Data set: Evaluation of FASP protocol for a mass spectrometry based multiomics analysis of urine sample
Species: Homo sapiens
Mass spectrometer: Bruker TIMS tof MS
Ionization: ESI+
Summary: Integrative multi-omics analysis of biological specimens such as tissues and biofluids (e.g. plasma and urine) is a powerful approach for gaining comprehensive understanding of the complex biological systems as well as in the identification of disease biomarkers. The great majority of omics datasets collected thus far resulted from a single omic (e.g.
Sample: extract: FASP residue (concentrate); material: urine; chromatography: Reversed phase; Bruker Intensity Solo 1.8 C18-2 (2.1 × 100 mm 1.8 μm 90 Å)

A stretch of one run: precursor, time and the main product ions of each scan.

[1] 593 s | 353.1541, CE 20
• 43.0168[100]
• 57.0692[76]
• 192.0911[66]
• 151.0386[56]
• 60.0793[54]
• 96.9893[52]
• 178.0768[52]
• 293.0768[47]
• 337.1116[45]
• 147.1161[44]
• 217.0318[44]
• 53.0389[43]
• 116.0501[43]
• 222.0622[43]
• 261.1450[43]
• 45.0333[41]
• 220.1430[40]
• 318.1668[40]
• 69.0689[40]
• 235.0739[40]
• 71.0860[39]
• 152.0578[39]
• 205.0640[39]
• 191.0831[38]
• 55.0533[37]
• 185.1323[37]
• 189.0665[37]
• 97.0667[36]
• 136.1108[35]
• 186.0656[35]
• 335.0872[35]
• 185.0594[35]
• 239.0854[35]
• 81.0692[34]
• 126.7042[34]
• 43.0228[33]

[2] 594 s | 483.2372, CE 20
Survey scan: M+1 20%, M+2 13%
• 306.2036[100]
• 307.2074[14]
• 304.1883[4]
• 85.0269[4]
• 307.1842[3]
• 61.0468[3]
• 253.1919[3]
• 255.2091[2]

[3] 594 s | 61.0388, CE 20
• 41.9807[100]

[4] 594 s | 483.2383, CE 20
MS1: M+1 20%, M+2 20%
• 306.2033[100]
• 307.2068[24]
• 123.0421[10]
• 86.0957[8]
• 71.0842[4]
• 45.0332[4]
• 159.1153[3]
• 69.0685[3]
• 483.2340[3]
• 182.1513[3]
• 41.0381[3]
• 71.0490[2]
• 107.0489[2]
• 113.0257[2]
• 124.0486[2]
• 43.0536[2]
• 271.2026[2]
• 99.0417[2]

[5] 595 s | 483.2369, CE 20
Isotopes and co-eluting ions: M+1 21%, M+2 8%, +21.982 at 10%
• 306.2036[100]
• 307.2070[19]
• 123.0416[6]
• 307.1810[4]
• 43.0542[3]
• 255.2088[3]
• 86.0960[3]
• 119.0852[3]
• 159.0299[3]
• 225.2069[3]
• 161.1301[2]
• 149.0236[2]
• 57.0691[2]
• 140.1066[2]
• 112.0750[2]

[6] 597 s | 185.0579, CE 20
• 53.0385[100]
• 185.0597[77]
• 143.0477[62]
• 127.0542[46]
• 51.0235[41]
• 129.0662[36]
• 75.0220[32]
• 53.0553[29]
• 50.0138[29]
• 105.0699[27]
• 144.0555[26]
• 77.0353[26]
• 152.9625[25]
• 103.0514[21]
• 67.4254[7]
• 85.2627[7]
• 178.1946[7]

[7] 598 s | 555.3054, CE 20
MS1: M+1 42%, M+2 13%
• 555.3041[100]
• 144.1004[10]
• 380.2689[10]
• 379.2430[8]
• 84.0442[8]
• 43.0531[8]
• 110.1044[7]
• 360.2333[6]
• 430.2390[6]
• 124.0932[6]
• 201.0508[6]
• 290.1204[6]
• 416.1576[6]
• 73.0098[6]
• 86.0585[6]
• 329.1860[5]
• 189.1617[5]
• 284.1733[5]
• 95.0841[5]
• 113.0578[5]
• 134.0251[5]
• 183.0800[5]
• 185.1102[5]
• 88.0397[5]
• 199.1453[5]
• 521.3350[5]
• 85.0294[5]
• 159.0816[5]
• 163.1455[5]
• 60.0442[4]
• 301.7547[4]
• 307.2013[4]
• 317.2351[4]
• 355.1153[4]
• 390.2408[4]
• 362.2221[4]

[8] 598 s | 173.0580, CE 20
• 115.0516[100]
• 53.0370[72]
• 43.0548[68]
• 65.0409[62]
• 117.0713[61]
• 56.9641[46]
• 115.0820[18]
• 47.6317[12]
• 61.3125[12]
• 160.6078[12]

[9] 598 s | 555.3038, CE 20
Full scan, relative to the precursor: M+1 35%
• 555.3052[100]
• 60.0797[15]
• 329.1785[11]
• 130.0490[10]
• 270.1236[9]
• 199.0205[8]
• 553.2889[8]
• 73.0274[8]
• 79.0568[8]
• 107.0826[7]
• 118.0310[7]
• 256.2155[7]
• 168.0642[7]
• 199.0692[7]
• 57.0733[7]
• 309.1964[7]
• 152.1456[6]
• 310.9093[6]
• 162.0209[6]
• 204.0718[6]
• 380.2733[6]
• 229.0815[6]
• 95.0843[6]
• 131.0679[6]
• 133.1005[6]
• 482.7690[6]
• 189.0572[6]
• 318.2487[6]
• 133.0654[5]
• 496.8794[5]
• 292.0810[5]
• 296.1726[5]
• 147.1175[5]
• 312.1854[5]
• 135.1149[5]
• 162.1348[5]

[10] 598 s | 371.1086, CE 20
• 45.0337[100]
• 135.0428[71]
• 43.0538[53]
• 137.0217[48]
• 67.0528[45]
• 97.0995[45]
• 335.0905[34]
• 46.0644[32]
• 280.0703[30]
• 83.0836[30]
• 121.0615[30]
• 186.0625[28]
• 220.1313[28]
• 154.0780[27]
• 117.0732[27]
• 164.0096[27]
• 195.1141[27]
• 237.0872[27]
• 57.0689[26]
• 95.0721[26]
• 207.0808[26]
• 41.0381[25]
• 143.0686[25]
• 171.0402[24]
• 139.0740[22]
• 145.0319[22]
• 210.0640[22]
• 151.0370[21]
• 161.0586[21]
• 125.0940[20]
• 183.1123[20]
• 197.0784[20]
• 213.0768[20]
• 265.0860[20]
• 217.0850[20]
• 317.2094[20]

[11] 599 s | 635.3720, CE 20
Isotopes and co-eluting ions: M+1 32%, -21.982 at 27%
• 329.1804[100]
• 330.1841[20]
• 331.1855[3]
• 204.0977[2]
• 180.0629[2]

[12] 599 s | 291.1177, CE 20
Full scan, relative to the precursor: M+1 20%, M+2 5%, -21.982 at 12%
• 201.0530[100]
• 115.0528[73]
• 291.1169[30]
• 202.0563[18]
• 171.0432[15]
• 173.0584[12]
• 116.0557[10]
• 143.0474[10]
• 233.1143[6]
• 159.0409[6]
• 70.0731[5]
• 43.0167[4]
• 115.0868[4]
• 153.0680[4]
• 247.2022[4]
• 133.1018[4]
• 51.9393[4]
• 131.0826[4]
• 53.0370[4]
• 109.0659[4]
• 144.0515[3]
• 146.0753[3]
• 125.0217[3]
• 143.0603[3]
• 174.0609[3]
• 139.0756[3]
• 273.1782[3]
• 44.0485[3]
• 122.0675[3]
• 174.0912[3]
• 56.0122[3]
• 161.1296[2]
• 232.0946[2]
• 73.0272[2]
• 108.0800[2]
• 127.0544[2]

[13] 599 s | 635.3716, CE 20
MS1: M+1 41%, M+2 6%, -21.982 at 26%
• 329.1803[100]
• 330.1836[22]
• 331.1879[2]
• 148.0718[2]

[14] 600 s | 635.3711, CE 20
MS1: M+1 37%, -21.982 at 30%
• 329.1804[100]
• 330.1840[16]
• 148.0726[4]

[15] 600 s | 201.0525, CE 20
• 55.0538[100]
• 91.0526[89]
• 154.0624[79]
• 44.0493[76]
• 201.0535[71]
• 67.0518[61]
• 55.0166[55]
• 159.1176[55]
• 85.0626[54]
• 133.0981[45]
• 130.9419[44]
• 183.1140[44]
• 143.0456[36]
• 89.0379[34]
• 115.0532[26]
• 173.0553[16]
• 75.9052[11]
• 118.0481[11]
• 121.1472[11]
• 147.4975[11]
• 156.4757[11]
• 168.2824[11]
• 181.1779[11]

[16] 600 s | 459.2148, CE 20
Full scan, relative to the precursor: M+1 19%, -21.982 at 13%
• 283.1854[100]
• 459.2146[43]
• 283.2044[15]
• 57.0320[9]
• 121.0625[9]
• 133.1011[8]
• 281.1501[7]
• 45.0344[6]
• 247.1671[6]
• 148.1203[6]
• 139.1091[6]
• 162.1076[6]
• 67.0530[6]
• 186.9776[6]
• 241.1552[5]
• 41.0499[5]
• 249.1855[5]
• 249.1404[5]
• 154.1193[5]
• 320.1860[5]
• 219.0598[5]
• 141.0878[5]
• 41.0382[5]
• 164.0377[5]
• 193.1200[4]
• 195.1093[4]
• 377.1180[4]
• 180.1006[4]
• 355.1948[4]
• 175.1299[4]
• 283.1257[4]
• 283.2679[4]
• 315.1854[4]
• 255.2033[4]
• 217.1918[4]
• 292.1155[4]

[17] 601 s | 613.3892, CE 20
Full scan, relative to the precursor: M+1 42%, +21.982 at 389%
• 307.1995[100]
• 182.1162[83]
• 180.1005[46]
• 247.1777[34]
• 308.2012[24]
• 122.0950[22]
• 183.1189[13]
• 305.1829[12]
• 164.1050[9]
• 126.0888[7]
• 181.1065[7]
• 329.1802[6]
• 45.0333[3]
• 289.1890[3]
• 123.0981[3]
• 298.0986[3]
• 306.1878[3]
• 248.1749[2]
• 330.1822[2]
• 357.1111[2]
• 220.0451[2]
• 367.3045[2]

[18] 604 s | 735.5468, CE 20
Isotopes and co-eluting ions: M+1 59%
• 274.2712[100]
• 275.2744[12]
• 256.2624[3]
• 276.2750[2]

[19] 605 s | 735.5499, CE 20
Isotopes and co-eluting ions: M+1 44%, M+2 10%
• 274.2713[100]
• 275.2748[14]
• 307.2006[3]
• 70.0648[2]
• 276.2726[2]

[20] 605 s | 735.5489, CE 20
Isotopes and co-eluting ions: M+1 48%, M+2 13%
• 274.2717[100]
• 275.2748[20]
• 276.2764[3]
• 256.2603[3]

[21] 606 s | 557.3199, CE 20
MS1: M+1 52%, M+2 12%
• 557.3183[100]
• 129.0784[28]
• 381.2645[26]
• 60.0809[25]
• 555.3040[24]
• 91.0538[20]
• 329.2385[19]
• 42.0337[19]
• 93.0312[17]
• 346.0895[17]
• 85.0277[16]
• 380.2622[16]
• 53.0370[16]
• 194.0517[15]
• 380.2469[15]
• 366.2838[15]
• 81.0720[15]
• 380.2805[15]
• 381.1813[14]
• 163.1098[13]
• 369.2056[12]
• 499.7370[12]
• 540.3077[12]
• 220.1390[12]
• 185.0957[12]
• 166.1221[12]
• 178.9785[12]
• 215.1258[12]
• 43.0174[11]
• 348.2798[11]
• 382.2936[11]
• 119.0850[11]
• 384.3055[10]
• 346.2439[10]
• 366.2601[10]
• 502.1255[10]

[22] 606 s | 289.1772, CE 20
• 201.0535[100]
• 115.0533[41]
• 55.0536[28]
• 57.0698[27]
• 67.0538[25]
• 143.0480[24]
• 191.1076[23]
• 106.0831[22]
• 253.1915[21]
• 69.0679[21]
• 129.0703[19]
• 177.0908[19]
• 41.0381[17]
• 198.1042[17]
• 55.0181[16]
• 43.0178[16]
• 245.2603[16]
• 104.0611[16]
• 132.0547[16]
• 119.0580[15]
• 82.0739[15]
• 172.0470[15]
• 215.1046[15]
• 151.0735[14]
• 118.0621[13]
• 183.1171[13]
• 123.0800[12]
• 145.1039[12]
• 119.0854[11]
• 144.0529[11]
• 191.1788[11]
• 111.3928[11]
• 135.0772[11]
• 159.0819[11]
• 241.1204[11]
• 187.1107[10]

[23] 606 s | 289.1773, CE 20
• 201.0530[100]
• 41.0384[75]
• 115.0533[64]
• 57.0693[41]
• 135.0810[40]
• 55.0538[38]
• 43.0181[38]
• 43.0546[33]
• 202.0584[29]
• 151.0733[28]
• 191.1057[28]
• 76.0299[26]
• 171.0422[26]
• 271.1682[23]
• 203.0925[23]
• 70.0645[22]
• 148.9903[21]
• 201.0875[21]
• 53.0366[20]
• 44.0487[19]
• 163.0732[18]
• 120.0807[18]
• 175.0695[18]
• 42.0335[17]
• 126.0549[16]
• 147.0815[16]
• 69.0694[15]
• 158.0700[15]
• 175.1096[15]
• 93.0690[14]
• 174.0645[13]
• 68.0568[13]
• 108.0883[13]
• 109.0985[12]
• 173.0565[12]
• 119.0835[12]

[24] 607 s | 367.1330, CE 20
• 60.0793[100]
• 45.0357[68]
• 73.3780[57]
• 41.0373[51]
• 53.0381[51]
• 55.0204[51]
• 71.0451[51]
• 287.1195[47]
• 109.0991[46]
• 43.0544[45]
• 44.0494[44]
• 177.0888[43]
• 69.0691[39]
• 107.0499[38]
• 125.0972[38]
• 176.0340[38]
• 136.0776[37]
• 146.0711[37]
• 257.1545[35]
• 243.1100[33]
• 351.1749[30]
• 137.0052[29]
• 191.1049[29]
• 231.2045[27]
• 218.0918[24]
• 313.1797[24]
• 276.1989[21]
• 257.3287[20]
• 57.0706[10]
• 213.5517[9]

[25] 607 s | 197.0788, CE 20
• 71.0490[100]
• 43.0544[73]
• 57.0688[58]
• 95.0844[48]
• 55.0204[41]
• 57.0743[39]
• 71.0837[39]
• 156.0909[33]
• 41.0392[29]
• 164.0463[29]
• 55.0550[27]
• 44.0505[7]
• 47.5548[7]
• 54.2235[7]
• 67.7665[7]
• 71.9167[7]
• 119.7345[7]
• 121.5471[7]
• 155.6452[7]
• 185.5365[7]

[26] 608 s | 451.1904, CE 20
• 275.1589[100]
• 277.1402[30]
• 221.1516[24]
• 257.2246[23]
• 277.1739[23]
• 274.1442[22]
• 451.1898[21]
• 121.1005[19]
• 275.2347[18]
• 281.0106[17]
• 194.1133[17]
• 51.2041[16]
• 47.0371[16]
• 67.0551[16]
• 432.2497[16]
• 241.1775[15]
• 293.1348[15]
• 135.1130[15]
• 223.1682[15]
• 261.2039[15]
• 276.1646[15]
• 324.0709[14]
• 67.0669[14]
• 277.1006[14]
• 374.0951[14]
• 109.1016[13]
• 102.7737[13]
• 117.0703[13]
• 278.1699[12]
• 81.0703[11]
• 280.9847[11]
• 258.1512[11]
• 276.2412[11]
• 91.0556[10]
• 414.2964[10]
• 192.9548[9]

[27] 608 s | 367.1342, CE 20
• 161.1320[100]
• 159.0659[68]
• 55.0540[65]
• 149.0941[65]
• 308.2411[61]
• 287.1992[60]
• 191.0993[59]
• 199.0203[56]
• 243.2077[56]
• 323.1893[56]
• 267.2117[55]
• 266.1734[53]
• 119.0848[51]
• 60.0806[50]
• 236.1080[49]
• 253.1538[49]
• 122.0937[45]
• 249.0791[45]
• 143.1054[44]
• 159.1131[44]
• 128.0605[43]
• 135.1167[43]
• 207.0948[41]
• 208.1026[41]
• 238.1166[41]
• 187.1536[40]
• 307.1076[40]
• 202.0831[39]
• 205.1564[38]
• 85.0304[35]
• 348.2180[33]
• 193.2395[15]

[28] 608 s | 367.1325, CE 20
• 69.0691[100]
• 268.1500[99]
• 55.0542[84]
• 67.0532[70]
• 137.0240[70]
• 187.1439[69]
• 147.1158[68]
• 119.0458[65]
• 148.1171[65]
• 43.0547[64]
• 71.0847[54]
• 258.1839[53]
• 120.0790[52]
• 103.0400[51]
• 191.1057[51]
• 43.0174[50]
• 61.0396[49]
• 159.1118[49]
• 118.0637[48]
• 218.0767[47]
• 225.1455[47]
• 126.0195[44]
• 177.1653[44]
• 200.0888[44]
• 363.0618[44]
• 210.1337[43]
• 267.1126[43]
• 228.6179[41]
• 323.1383[40]
• 238.0506[39]
• 206.1615[38]
• 246.0937[38]
• 264.1710[38]
• 277.1372[34]
• 131.0863[33]
• 277.2341[33]

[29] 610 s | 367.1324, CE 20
• 199.0182[100]
• 109.1016[38]
• 115.0570[37]
• 43.0163[31]
• 197.0790[29]
• 81.0690[29]
• 148.0461[29]
• 249.1088[29]
• 43.0550[28]
• 71.0859[26]
• 268.1506[25]
• 201.1278[24]
• 226.1659[24]
• 43.0218[23]
• 44.0212[23]
• 75.0434[22]
• 119.0867[21]
• 121.1018[21]
• 237.0267[20]
• 163.0735[19]
• 349.1975[19]
• 350.1952[19]
• 60.0829[18]
• 135.1150[18]
• 225.1579[18]
• 281.1474[17]
• 157.0997[17]
• 297.1845[16]
• 157.0484[16]
• 315.1974[15]
• 211.1444[15]
• 311.0896[15]
• 117.0669[14]
• 85.0281[13]
• 289.1729[11]
• 55.0530[10]

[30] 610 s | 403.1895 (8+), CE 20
• 403.1897[100]
• 227.1588[75]
• 61.0383[47]
• 119.0817[26]
• 113.0977[23]
• 386.3101[22]
• 69.0683[21]
• 405.1923[21]
• 207.1712[21]
• 81.0322[19]
• 338.1837[18]
• 185.1312[18]
• 187.1458[17]
• 239.1773[17]
• 183.1145[17]
• 384.2184[16]
• 43.0547[16]
• 315.2024[16]
• 385.3074[16]
• 165.0720[16]
• 150.1323[15]
• 228.1651[15]
• 147.9807[14]
• 125.0565[14]
• 85.0642[13]
• 229.1696[13]
• 41.0382[12]
• 240.0454[11]
• 312.3128[11]
• 234.9449[11]
• 297.2604[11]
• 55.0552[9]
• 323.2726[8]
• 203.1777[8]
• 349.2888[7]
• 386.6997[6]

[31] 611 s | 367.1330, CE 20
• 268.1443[100]
• 79.0536[91]
• 69.0692[75]
• 199.0203[67]
• 83.0837[58]
• 191.1026[56]
• 44.0493[55]
• 55.0517[50]
• 241.1138[47]
• 128.0608[45]
• 183.0466[44]
• 161.1363[43]
• 60.0809[43]
• 304.2217[43]
• 57.0697[40]
• 222.1481[40]
• 41.0387[38]
• 61.0407[37]
• 226.0498[35]
• 273.1826[35]
• 209.1104[34]
• 81.0730[33]
• 135.0804[33]
• 109.0985[32]
• 203.1436[32]
• 264.1327[31]
• 271.2047[31]
• 225.0007[30]
• 192.1062[30]
• 223.1691[30]
• 271.1676[30]
• 205.1092[29]
• 44.9798[28]
• 309.2046[28]
• 219.1440[26]
• 233.2278[26]

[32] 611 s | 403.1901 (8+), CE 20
• 403.1879[100]
• 227.1606[83]
• 61.0380[67]
• 331.2040[61]
• 43.0180[52]
• 55.0546[49]
• 385.3011[44]
• 123.1153[36]
• 69.0340[33]
• 44.0497[30]
• 297.2639[30]
• 367.2112[29]
• 129.0905[27]
• 60.0797[27]
• 107.0841[27]
• 366.2790[26]
• 69.0721[26]
• 301.1104[26]
• 179.9946[25]
• 287.0209[25]
• 231.2062[23]
• 229.1634[22]
• 207.1333[21]
• 120.4888[21]
• 405.2177[21]
• 166.0972[19]
• 209.1532[19]
• 384.2593[19]
• 247.1060[19]
• 178.1281[18]
• 208.1792[18]
• 261.1854[18]
• 207.1717[18]
• 211.1496[18]
• 228.1624[17]
• 357.2408[17]

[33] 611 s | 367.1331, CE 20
• 45.0330[100]
• 268.1484[85]
• 127.1072[61]
• 221.1563[61]
• 55.0544[55]
• 302.1362[53]
• 57.0688[51]
• 85.0277[45]
• 191.1033[43]
• 135.0788[41]
• 191.1810[40]
• 320.2091[39]
• 243.1490[38]
• 144.1000[36]
• 151.1209[36]
• 197.1179[36]
• 210.1384[36]
• 153.0750[33]
• 282.1890[33]
• 148.0319[30]
• 226.0467[30]
• 319.1268[30]
• 131.0839[27]
• 201.1599[25]
• 183.0829[24]
• 180.0355[21]
• 219.0031[16]

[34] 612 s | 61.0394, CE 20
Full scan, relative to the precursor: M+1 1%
• 41.0381[100]
• 41.6403[12]

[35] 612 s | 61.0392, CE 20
• 61.0061[100]

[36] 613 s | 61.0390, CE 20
• 44.0140[100]

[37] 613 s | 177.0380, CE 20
• 83.0111[100]
• 55.0178[85]
• 56.9644[67]
• 79.0539[54]
• 53.0494[20]
• 66.1026[20]
• 69.9655[20]
• 119.1196[20]

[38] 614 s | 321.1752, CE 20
• 321.1740[100]
• 67.0535[37]
• 130.0484[35]
• 43.0177[24]
• 219.1466[18]
• 91.0542[17]
• 165.0909[17]
• 81.0325[17]
• 115.0545[16]
• 145.0813[16]
• 150.1277[16]
• 187.0832[16]
• 137.0957[15]
• 257.1875[15]
• 121.1000[15]
• 217.9862[15]
• 287.1543[15]
• 117.0703[14]
• 285.0692[14]
• 45.0335[13]
• 132.0781[13]
• 179.1398[12]
• 124.0757[10]
• 162.0887[10]
• 187.1123[9]
• 146.1050[9]
• 81.9772[7]
• 164.0181[7]
• 261.1335[6]
• 73.5035[4]
• 55.8771[3]

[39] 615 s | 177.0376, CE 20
• 149.9995[100]
• 79.0618[57]
• 53.0393[54]
• 95.0842[53]
• 61.6786[13]
• 65.3356[13]
• 99.9385[13]
• 103.3549[13]
• 122.5890[13]
• 132.3706[13]
• 142.1749[13]
• 158.4282[13]
• 160.2455[13]
• 161.8851[13]
• 164.0360[13]

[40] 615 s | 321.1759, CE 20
• 321.1758[100]
• 165.0885[68]
• 130.0501[44]
• 161.1302[40]
• 84.0785[32]
• 147.1140[31]
• 303.1159[31]
• 41.0460[30]
• 149.0954[30]
• 81.0321[29]
• 201.1747[29]
• 67.0519[28]
• 70.0734[28]
• 212.1465[27]
• 261.1095[25]
• 139.0849[25]
• 257.2261[22]
• 84.0409[21]
• 117.0696[21]
• 170.1516[21]
• 245.1525[21]
• 204.1583[20]
• 105.0557[19]
• 151.0479[19]
• 178.0712[16]
• 247.1654[15]
• 138.7948[10]
• 139.1096[9]
• 162.0882[6]
• 275.4214[6]
